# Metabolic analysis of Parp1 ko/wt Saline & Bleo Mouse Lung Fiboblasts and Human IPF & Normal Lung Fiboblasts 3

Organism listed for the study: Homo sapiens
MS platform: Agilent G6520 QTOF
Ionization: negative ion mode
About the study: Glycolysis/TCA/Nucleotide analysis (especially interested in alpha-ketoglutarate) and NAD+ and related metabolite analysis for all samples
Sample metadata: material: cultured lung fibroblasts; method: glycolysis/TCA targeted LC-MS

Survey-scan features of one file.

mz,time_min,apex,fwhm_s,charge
183.004,28.59,7.1e2,30,-
757.984,28.59,6.7e2,28,-
884.005,28.59,6.6e2,39,-
325.184,28.59,6.3e2,41,-
1004.998,28.59,5.5e2,9,-
472.245,28.59,5.0e2,23,-
351.217,28.59,4.9e2,20,-
158.080,28.59,4.9e2,11,-
305.020,28.60,1.1e3,37,-
223.019,28.60,1.0e3,11,-
195.032,28.60,9.2e2,89,-
387.019,28.60,8.9e2,10,-
181.007,28.60,5.1e2,5,-
299.002,28.62,1.0e3,78,-
258.918,28.62,9.3e2,32,-
327.018,28.62,6.3e2,19,-
211.063,28.64,6.6e2,69,-
228.201,28.64,5.4e2,8,-
357.926,28.65,7.2e2,11,-
115.039,28.65,6.6e2,9,-
150.936,28.65,6.3e2,34,-
152.934,28.65,5.6e2,11,-
1010.016,28.65,5.6e2,27,-
909.056,28.65,5.5e2,39,-
271.081,28.67,8.0e2,12,-
487.286,28.67,7.9e2,15,-
209.065,28.67,6.2e2,4,-
199.170,28.69,9.1e2,25,-
288.908,28.69,9.1e2,20,-
316.061,28.69,6.0e2,28,-
250.978,28.69,5.8e2,7,-
709.946,28.69,4.9e2,8,-
176.988,28.70,8.1e2,8,-
269.244,28.70,7.1e2,11,-
242.215,28.72,8.6e2,11,-
661.371,28.74,4.9e2,5,-
187.095,28.74,4.8e2,19,-
258.922,28.75,7.5e2,9,-
309.175,28.75,5.9e2,7,-
271.087,28.77,7.3e2,31,-
233.923,28.77,6.6e2,13,-
985.001,28.77,5.0e2,11,-
136.934,28.79,9.0e2,8,-
303.231,28.79,5.9e2,15,-
347.088,28.79,4.8e2,7,-
116.071,28.80,6.4e2,7,-
249.161,28.80,5.0e2,9,-
176.895,28.82,1.0e3,35,-
423.091,28.82,7.9e2,13,-
270.942,28.82,5.1e2,12,-
255.827,28.84,6.6e2,8,-
130.088,28.84,6.4e2,47,-
339.026,28.84,6.3e2,8,-
277.049,28.84,5.8e2,13,-
174.954,28.85,1.0e3,27,-
250.037,28.85,7.9e2,8,-
209.935,28.85,5.8e2,18,-
156.944,28.85,5.1e2,14,-
969.001,28.87,5.9e2,43,-
262.059,28.89,7.9e2,32,-
154.997,28.90,7.1e2,14,-
345.090,28.92,1.0e3,26,-
174.989,28.92,9.9e2,43,-
279.161,28.94,6.3e2,21,-
158.082,28.94,5.4e2,30,-
195.906,28.95,9.3e2,20,-
223.021,28.95,7.2e2,7,-
299.000,28.95,7.0e2,36,-
292.891,28.95,6.2e2,26,-
250.981,28.97,8.0e2,15,-
450.100,28.97,5.0e2,8,-
330.916,28.98,6.0e2,27,-
270.941,28.98,5.8e2,14,-
312.168,29.00,6.9e2,15,-
196.904,29.00,6.8e2,49,-
116.072,29.00,6.8e2,17,-
186.973,29.00,6.0e2,12,-
608.103,29.00,5.5e2,32,2
242.216,29.03,8.8e2,17,-
603.958,29.03,7.7e2,121,-
257.819,29.05,5.2e2,20,-
661.376,29.05,5.0e2,7,-
177.038,29.07,1.1e3,37,-
286.102,29.07,5.6e2,23,-
339.027,29.07,5.5e2,7,-
187.095,29.07,5.3e2,7,-
351.223,29.07,5.1e2,14,-
437.108,29.07,5.0e2,9,-
435.081,29.08,8.0e2,83,-
312.171,29.08,7.9e2,18,-
269.246,29.08,7.9e2,14,-
209.067,29.08,6.5e2,8,-
312.909,29.10,6.0e2,23,-
312.176,29.10,5.1e2,7,-
152.932,29.10,5.0e2,7,-
984.977,29.10,4.8e2,10,-
225.080,29.13,8.0e2,11,-
249.161,29.13,5.1e2,14,-
199.168,29.15,8.4e2,79,-
388.129,29.15,6.4e2,33,-
280.976,29.17,5.6e2,24,-
1010.025,29.17,5.1e2,18,-
1005.006,29.17,5.1e2,34,-
271.157,29.18,8.8e2,45,-
305.019,29.18,8.5e2,22,-
132.994,29.18,5.8e2,14,-
989.018,29.18,4.8e2,36,-
444.968,29.18,4.8e2,21,-
288.908,29.22,8.2e2,32,-
92.928,29.22,6.2e2,78,-
725.511,29.22,6.1e2,36,-
171.101,29.23,9.7e2,21,-
269.245,29.23,7.6e2,9,-
330.914,29.23,6.9e2,10,-
197.807,29.23,5.7e2,37,-
417.070,29.25,7.5e2,15,-
234.923,29.25,6.0e2,44,-
724.487,29.25,5.4e2,51,-
177.039,29.27,1.0e3,15,-
423.093,29.27,7.7e2,23,-
255.820,29.27,6.9e2,5,-
209.933,29.27,6.4e2,38,-
121.030,29.28,1.1e3,17,-
715.971,29.28,8.3e2,15,-
150.934,29.28,8.2e2,22,-
347.010,29.28,7.1e2,32,-
909.055,29.28,5.2e2,27,-
192.910,29.28,4.9e2,5,-
258.918,29.30,8.6e2,16,-
305.245,29.30,6.5e2,19,-
257.817,29.30,6.1e2,14,-
608.603,29.30,4.9e2,10,-
250.039,29.32,6.4e2,8,-
113.021,29.32,6.2e2,19,-
225.077,29.32,6.1e2,21,-
271.225,29.35,5.2e2,24,-
242.220,29.37,7.7e2,18,-
271.086,29.38,8.3e2,25,-
271.153,29.38,7.1e2,11,-
303.231,29.38,6.6e2,10,-
715.975,29.38,5.5e2,23,-
305.022,29.40,7.1e2,17,-
174.952,29.42,8.5e2,18,-
258.922,29.42,8.2e2,12,-
192.957,29.42,6.1e2,56,-
286.103,29.42,6.1e2,11,-
176.989,29.43,7.4e2,53,-
1010.017,29.43,6.4e2,14,-
262.058,29.43,6.2e2,6,-
994.036,29.43,5.1e2,21,-
121.035,29.45,1.1e3,20,-
269.242,29.45,9.8e2,18,-
150.936,29.45,7.6e2,18,-
223.020,29.45,5.7e2,10,-
469.941,29.45,5.7e2,35,-
255.821,29.45,5.5e2,6,-
481.963,29.45,5.3e2,21,-
209.070,29.47,9.6e2,7,-
608.105,29.47,8.0e2,9,-
309.174,29.47,6.3e2,13,-
191.019,29.47,5.0e2,37,-
270.936,29.48,6.7e2,21,-
250.043,29.48,5.0e2,7,-
155.945,29.48,4.9e2,41,-
297.151,29.50,9.1e2,6,-
330.916,29.50,6.1e2,17,-
994.019,29.50,5.3e2,14,-
185.150,29.50,5.2e2,9,-
1036.047,29.50,5.1e2,24,-
709.941,29.52,7.1e2,41,-
387.021,29.52,5.7e2,13,-
423.090,29.53,8.5e2,28,-
132.995,29.55,5.2e2,45,-
196.906,29.56,6.5e2,16,-
450.098,29.56,5.6e2,35,-
187.098,29.56,4.9e2,19,-
305.019,29.58,8.6e2,15,-
223.023,29.58,7.6e2,10,-
487.292,29.58,5.0e2,27,-
152.932,29.60,7.5e2,22,-
242.216,29.60,6.1e2,10,-
757.975,29.60,5.7e2,22,-
249.972,29.60,5.2e2,28,-
209.066,29.61,8.9e2,26,-
228.203,29.61,5.5e2,14,-
176.894,29.63,9.7e2,23,-
299.005,29.63,9.7e2,17,-
339.029,29.63,7.3e2,29,-
271.156,29.63,6.9e2,11,-
347.006,29.63,5.0e2,7,-
725.512,29.65,6.2e2,13,-
756.983,29.66,4.9e2,21,-
121.032,29.70,1.1e3,60,-
312.171,29.70,8.8e2,30,-
196.903,29.70,7.5e2,28,-
250.041,29.70,6.9e2,8,-
255.824,29.71,5.4e2,16,-
197.809,29.71,5.3e2,5,-
272.882,29.73,5.9e2,17,-
435.082,29.75,8.6e2,33,-
